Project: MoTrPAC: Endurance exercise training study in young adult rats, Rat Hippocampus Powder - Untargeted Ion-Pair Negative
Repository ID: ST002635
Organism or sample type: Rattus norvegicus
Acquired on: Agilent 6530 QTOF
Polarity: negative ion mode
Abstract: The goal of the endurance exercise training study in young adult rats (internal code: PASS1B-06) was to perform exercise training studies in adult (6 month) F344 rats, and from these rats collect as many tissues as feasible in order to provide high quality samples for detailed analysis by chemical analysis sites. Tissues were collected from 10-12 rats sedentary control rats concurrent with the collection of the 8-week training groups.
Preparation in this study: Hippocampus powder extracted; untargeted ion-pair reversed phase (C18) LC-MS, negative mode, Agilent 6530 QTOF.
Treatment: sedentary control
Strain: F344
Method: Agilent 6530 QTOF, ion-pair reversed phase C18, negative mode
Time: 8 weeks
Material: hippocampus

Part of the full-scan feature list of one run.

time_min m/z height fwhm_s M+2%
6.97 300.048 1.8e3 20 -
6.97 1075.108 1.6e3 10 -
6.97 244.960 1.6e3 8 -
6.97 1190.153 1.6e3 10 -
6.97 667.130 1.5e3 11 -
6.97 1114.147 1.4e3 9 -
6.97 1009.062 1.4e3 9 -
6.97 853.078 1.3e3 7 -
6.97 1188.190 1.3e3 8 -
6.97 889.074 1.3e3 11 -
6.97 475.985 1.2e3 8 -
6.97 596.903 1.1e3 6 -
6.97 1132.119 1.1e3 8 -
6.97 650.018 1.1e3 7 -
6.97 768.023 1.1e3 6 -
6.97 939.025 9.6e2 7 -
6.98 903.092 3.4e3 9 -
6.98 288.120 2.5e3 7 -
6.98 178.884 2.1e3 9 -
6.98 1031.049 1.7e3 12 -
6.98 813.976 1.6e3 8 -
6.98 935.112 1.6e3 10 -
6.98 979.083 1.6e3 10 -
6.98 805.978 1.5e3 10 -
6.98 304.982 1.4e3 7 -
6.98 1135.123 1.4e3 7 -
6.98 835.958 1.3e3 9 -
6.98 752.088 1.3e3 14 -
6.98 222.979 1.2e3 13 -
6.98 1097.113 1.1e3 6 -
6.98 438.958 1.1e3 7 -
6.98 801.129 1.1e3 12 -
6.98 1165.026 1.0e3 13 -
6.98 1134.113 9.8e2 7 -
7.00 574.026 4.9e3 10 -
7.00 568.011 3.8e3 8 -
7.00 589.993 2.3e3 11 -
7.00 865.161 2.1e3 6 -
7.00 791.097 2.0e3 11 -
7.00 672.002 2.0e3 12 -
7.00 995.052 1.8e3 10 -
7.00 378.935 1.7e3 9 -
7.00 799.962 1.6e3 4 -
7.00 356.951 1.4e3 8 -
7.00 783.995 1.3e3 6 -
7.00 1091.076 1.2e3 5 -
7.00 732.021 1.1e3 11 -
7.00 880.019 1.1e3 11 -
7.00 1143.044 1.1e3 7 -
7.00 316.098 1.1e3 9 -
7.00 687.968 1.1e3 9 -
7.00 498.058 1.0e3 12 -
7.00 665.983 1.0e3 8 -
7.00 607.964 9.6e2 12 -
7.02 462.033 5.0e3 13 -
7.02 446.098 3.8e3 9 -
7.02 229.012 3.5e3 12 -
7.02 210.911 2.7e3 17 -
7.02 538.024 2.5e3 13 -
7.02 819.994 2.3e3 8 -
7.02 1001.068 2.0e3 9 -
7.02 887.145 1.8e3 6 -
7.02 1037.076 1.7e3 6 -
7.02 596.010 1.5e3 10 -
7.02 490.928 1.5e3 7 -
7.02 804.044 1.3e3 7 -
7.02 611.145 1.3e3 27 -
7.02 350.107 1.3e3 5 -
7.02 1053.033 1.3e3 7 -
7.02 1113.059 1.2e3 9 -
7.02 937.028 1.2e3 11 -
7.02 925.073 1.2e3 5 -
7.02 1055.072 1.1e3 9 -
7.02 1129.027 1.1e3 8 -
7.02 1023.048 1.0e3 4 -
7.02 1151.014 1.0e3 5 -
7.02 719.958 9.6e2 9 -
7.02 953.974 9.5e2 7 -
7.03 558.078 4.2e3 7 -
7.03 708.004 1.8e3 9 -
7.03 560.010 1.7e3 12 -
7.03 807.062 1.5e3 8 -
7.03 1149.059 1.2e3 4 -
7.03 693.982 1.2e3 8 -
7.03 448.018 1.1e3 10 -
7.03 933.934 1.0e3 9 -
7.05 550.112 3.8e3 6 -
7.05 96.970 2.5e3 9 -
7.05 580.062 1.2e3 7 -
7.05 486.047 1.1e3 16 -
7.05 723.966 1.0e3 8 -
7.07 341.004 1.7e3 12 -
7.07 572.093 1.4e3 6 -
7.07 508.029 9.5e2 6 -
7.08 243.028 1.4e3 9 -
7.08 496.960 1.0e3 8 -
7.10 672.259 2.1e3 6 -
7.13 347.103 3.5e3 6 -
7.13 930.053 2.4e3 5 -
7.13 991.166 2.1e3 4 -
7.13 1028.022 1.5e3 8 -
7.13 928.119 1.3e3 4 -
7.13 1032.192 1.3e3 4 -
7.13 1050.009 1.2e3 7 -
7.15 1010.211 3.9e3 5 16
7.15 894.050 2.9e3 9 -
7.15 914.103 2.3e3 5 -
7.15 1086.135 2.2e3 7 -
7.15 818.059 2.1e3 11 -
7.15 856.098 1.6e3 11 -
7.15 985.141 1.4e3 5 -
7.15 916.036 1.1e3 10 -
7.15 459.030 9.7e2 12 -
7.17 229.013 4.0e3 14 -
7.17 468.129 2.6e3 10 -
7.17 652.047 2.4e3 7 -
7.17 783.062 2.0e3 11 -
7.17 812.045 1.9e3 8 -
7.17 328.937 1.9e3 9 -
7.17 699.082 1.6e3 10 -
7.17 908.073 1.2e3 7 -
7.17 1042.053 1.1e3 4 -
7.18 1012.629 2.5e3 8 -
7.18 1016.141 2.3e3 10 -
7.18 319.043 1.6e3 8 -
7.18 1065.125 1.5e3 7 -
7.18 951.608 1.2e3 6 -
7.18 1023.624 1.2e3 10 -
7.20 576.030 4.3e3 10 48
7.20 982.151 2.9e3 9 -
7.20 1068.626 1.3e3 5 -
7.20 655.993 1.2e3 9 -
7.20 408.011 1.1e3 9 -
7.22 698.079 4.6e3 10 -
7.22 601.078 3.3e3 6 -
7.22 1131.615 1.4e3 6 -
7.22 832.101 1.2e3 7 -
7.22 1071.633 9.7e2 7 -
7.22 1139.119 9.4e2 5 -
7.23 720.055 4.5e3 10 38
7.23 638.025 4.2e3 9 -
7.23 1015.637 3.3e3 9 -
7.23 612.068 2.2e3 8 -
7.23 196.028 2.1e3 7 -
7.23 954.614 2.0e3 9 -
7.23 1064.627 1.9e3 9 -
7.23 820.090 1.7e3 11 -
7.23 726.041 1.7e3 11 -
7.23 804.043 1.6e3 7 -
7.23 802.034 1.5e3 11 -
7.23 809.155 1.4e3 9 -
7.23 798.027 1.4e3 14 -
7.23 830.009 1.1e3 7 -
7.23 943.621 1.0e3 7 -
7.25 842.074 1.2e3 9 -
7.25 880.034 1.2e3 13 -
7.25 146.047 1.1e3 8 -
7.25 902.094 1.0e3 13 -
7.27 952.141 3.2e3 9 -
7.27 700.074 2.3e3 11 -
7.27 119.947 1.4e3 12 -
7.27 766.082 1.1e3 11 -
7.28 747.080 4.4e3 10 -
7.28 322.045 4.2e3 8 -
7.28 61.989 3.3e3 15 -
7.28 508.108 2.2e3 6 -
7.28 826.107 1.1e3 11 -
7.28 1108.116 1.0e3 8 -
7.28 823.625 9.5e2 4 -
7.30 692.113 4.1e3 7 -
7.30 1105.107 1.6e3 10 -
7.30 603.050 1.6e3 14 -
7.30 974.123 1.2e3 8 -
7.30 1078.091 1.0e3 8 -
7.30 502.014 9.7e2 9 -
7.32 645.097 3.0e3 7 -
7.32 1023.103 1.9e3 8 -
7.32 1042.081 1.2e3 8 -
7.32 1182.158 1.1e3 4 -
7.33 519.052 4.9e3 6 -
7.33 259.023 4.3e3 9 -
7.33 604.056 2.6e3 10 -
7.33 1029.115 2.3e3 9 -
7.33 358.948 1.9e3 8 -
7.33 566.106 1.9e3 11 -
7.33 1064.071 1.6e3 9 39
7.33 1041.056 1.1e3 8 -
7.33 667.076 9.4e2 10 -
7.35 966.096 2.3e3 8 -
7.35 960.079 1.4e3 8 -
7.37 588.087 1.0e3 9 -
7.37 527.013 9.8e2 10 -
7.37 200.953 9.5e2 10 -
7.38 173.009 1.4e3 13 -
7.40 520.994 1.4e3 9 -
7.40 463.012 1.2e3 12 -
7.40 145.015 1.2e3 6 -
7.40 498.984 1.1e3 14 -
7.42 505.000 1.9e3 8 -
7.42 346.296 1.3e3 7 -
7.42 587.005 1.3e3 8 -
7.43 116.929 4.5e3 15 -
7.43 700.115 1.5e3 7 -
7.43 940.004 1.1e3 12 -
7.43 580.983 1.1e3 7 -
7.45 59.015 1.8e3 26 -
7.45 914.101 1.1e3 8 -
7.47 490.988 1.2e3 23 -
7.47 534.978 1.2e3 7 -
7.47 437.008 1.1e3 10 -
7.48 574.040 1.3e3 9 -
7.48 355.002 1.1e3 7 -
7.50 1024.005 4.2e3 6 -
7.50 481.007 3.9e3 9 -
7.50 459.030 3.2e3 7 -
7.50 688.093 2.0e3 6 -
7.50 733.007 1.7e3 9 -
7.50 600.973 1.4e3 9 -
7.50 552.064 1.3e3 7 -
7.50 601.106 1.3e3 6 -
7.51 103.004 4.3e3 6 -
7.51 607.000 2.5e3 7 -
7.51 630.986 1.1e3 18 -
7.51 1008.014 1.0e3 9 -
7.53 458.073 3.7e3 8 -
7.53 350.109 2.1e3 10 -
7.53 580.126 2.0e3 8 -
7.53 474.968 1.5e3 9 -
7.53 476.101 1.4e3 6 -
7.53 550.111 1.2e3 9 -
7.53 602.109 1.0e3 8 -
7.55 281.081 1.5e3 9 -
7.56 229.012 3.1e3 15 -
7.56 342.075 1.1e3 6 -
7.58 115.922 1.3e3 21 -
7.58 793.032 1.1e3 13 -
7.60 221.030 2.9e3 9 -
7.60 1051.947 2.4e3 18 -
7.60 473.030 1.9e3 11 -
7.60 503.042 1.5e3 13 -
7.60 599.015 1.1e3 7 -
7.60 451.047 9.6e2 13 -
7.61 511.024 1.7e3 26 -
7.61 132.924 1.4e3 14 -
7.61 465.050 1.3e3 6 -
7.61 622.997 1.1e3 5 -
7.61 99.926 1.1e3 4 -
7.61 498.986 1.0e3 18 -
7.63 130.944 3.3e3 30 -
7.63 187.981 1.9e3 14 -
7.63 1037.933 1.6e3 18 -
7.63 423.000 1.5e3 9 -
7.63 572.984 1.2e3 11 -
7.65 116.929 3.9e3 17 -
7.65 497.002 1.4e3 8 -
7.66 505.000 1.9e3 14 -
7.66 214.181 1.5e3 19 -
7.66 454.173 1.2e3 8 -
7.66 374.993 1.1e3 10 -
7.66 381.009 1.1e3 22 -
7.66 604.977 1.1e3 6 -
7.68 400.079 3.0e3 6 -
7.68 608.115 2.5e3 6 -
7.68 482.083 2.2e3 5 -
7.68 580.986 1.6e3 11 -
7.68 463.013 1.4e3 16 -
7.68 119.948 1.4e3 7 -
7.68 498.053 1.4e3 8 -
7.68 456.998 1.3e3 7 -
7.68 217.004 1.3e3 18 -
7.68 587.005 1.3e3 12 -
7.68 577.017 1.2e3 8 -
7.68 378.186 1.1e3 10 -
7.68 651.035 1.0e3 6 -
7.70 704.119 4.0e3 6 -
7.70 682.135 2.4e3 5 -
7.70 511.227 1.5e3 6 -
7.70 476.067 1.5e3 9 -
7.70 422.995 1.4e3 12 -
7.70 986.117 1.4e3 5 -
7.70 372.169 1.3e3 10 -
7.70 636.149 1.0e3 9 -
7.70 706.120 1.0e3 6 -
7.71 607.024 3.4e3 5 -
7.71 660.108 3.1e3 6 -
7.71 303.032 2.0e3 6 -
7.71 682.089 1.8e3 8 -
7.71 602.999 1.7e3 14 -
7.71 423.025 1.4e3 9 -
7.71 481.056 1.3e3 12 -
7.71 564.082 1.1e3 5 -
7.73 585.042 3.6e3 6 -
7.73 489.039 3.5e3 6 -
7.73 445.009 2.6e3 8 -
7.73 563.058 2.5e3 6 -
7.73 527.008 2.1e3 13 -
7.73 867.050 1.9e3 7 -
7.73 358.947 1.6e3 7 -
7.73 638.997 1.6e3 7 -
7.73 496.193 1.5e3 6 -
7.73 463.008 1.4e3 20 -
7.73 566.094 1.4e3 7 -
7.73 596.976 1.0e3 6 -
7.73 660.990 9.7e2 7 -
7.75 520.997 2.7e3 8 -
7.75 438.993 2.6e3 11 -
7.75 801.061 1.6e3 5 -
7.75 609.018 1.3e3 10 -
7.75 578.195 1.1e3 7 -
7.75 584.999 9.8e2 17 -
7.76 541.032 3.7e3 7 -
7.76 451.003 2.3e3 8 -
7.76 363.007 2.2e3 8 -
7.76 96.970 2.1e3 6 -
7.76 563.012 1.9e3 7 -
7.76 733.010 1.5e3 7 -
7.76 570.079 1.3e3 6 -
7.78 429.019 3.5e3 7 -
7.78 168.990 3.1e3 4 -
7.78 548.095 1.9e3 8 -
7.78 711.026 1.6e3 6 -
7.78 570.954 1.0e3 5 -
7.78 119.037 9.9e2 14 -
7.81 268.916 2.5e3 12 -
7.81 338.989 9.6e2 10 -
7.83 865.067 1.2e3 8 -
7.85 605.039 4.4e3 9 -
7.85 775.036 1.7e3 7 -
7.85 797.019 1.6e3 7 -
7.85 702.134 1.5e3 6 -
7.85 887.051 1.4e3 6 -
7.85 627.021 1.2e3 10 -
7.85 536.987 1.1e3 8 -
7.86 515.008 5.0e3 7 -
7.86 951.058 4.1e3 7 20
7.86 861.025 3.8e3 7 -
7.86 553.046 2.8e3 8 -
7.86 471.039 1.8e3 5 -
7.86 1053.001 1.5e3 7 -
7.86 1121.044 1.5e3 5 -
7.86 1037.045 1.5e3 6 -
7.86 745.033 1.3e3 5 -
7.86 612.980 1.0e3 6 -
7.86 945.042 1.0e3 7 -
7.86 545.065 9.9e2 6 -
7.86 791.089 9.7e2 7 -
7.88 929.075 4.8e3 7 -
7.88 839.041 4.7e3 7 20
7.88 789.004 2.5e3 6 -
7.88 1009.048 2.2e3 6 -
7.88 503.000 2.1e3 9 -
7.88 429.988 2.1e3 7 -
7.88 706.993 2.0e3 6 -
7.88 511.034 1.9e3 8 -
7.88 767.022 1.9e3 6 -
7.88 627.064 1.9e3 7 -
7.88 1163.076 1.8e3 6 -
7.88 1100.044 1.8e3 7 -
7.88 1113.038 1.6e3 8 -
7.88 748.007 1.5e3 5 -
7.88 685.014 1.5e3 6 39
7.88 713.010 1.2e3 6 -
7.88 967.025 1.2e3 7 -
7.88 1094.027 1.1e3 12 -
7.90 420.998 4.1e3 7 -
7.90 422.954 4.1e3 7 -
7.90 691.027 3.5e3 7 -
7.90 1031.028 2.5e3 7 -
7.90 423.970 2.2e3 8 -
7.90 1185.056 2.0e3 7 -
7.90 469.229 1.8e3 8 -
7.90 524.982 1.7e3 8 -
7.90 509.016 1.4e3 8 -
7.90 599.988 1.3e3 7 -
7.90 1116.002 1.3e3 10 -
7.90 481.016 1.2e3 5 -
7.90 528.016 1.1e3 6 -
7.90 606.985 1.1e3 7 -
7.90 606.043 1.0e3 7 -
7.90 1135.017 1.0e3 8 -
7.90 768.976 1.0e3 5 -
7.90 939.987 1.0e3 8 -
7.91 754.025 4.2e3 12 -
7.91 983.992 2.3e3 15 -
7.91 405.031 1.9e3 8 -
7.91 442.983 1.1e3 6 -
7.91 690.017 1.0e3 6 -
7.91 1036.041 1.0e3 7 -
7.93 427.013 2.2e3 8 -
8.00 1035.086 2.6e3 6 -
8.01 363.036 3.0e3 4 -
8.01 769.037 2.5e3 7 -
8.01 1039.990 1.5e3 8 -
8.01 1149.035 1.4e3 6 -
8.01 1113.097 1.3e3 6 -
8.01 739.017 1.1e3 5 -
8.01 1129.021 1.1e3 11 -
8.03 697.054 3.1e3 5 -
8.05 833.020 2.3e3 9 -
8.05 770.029 1.4e3 8 -
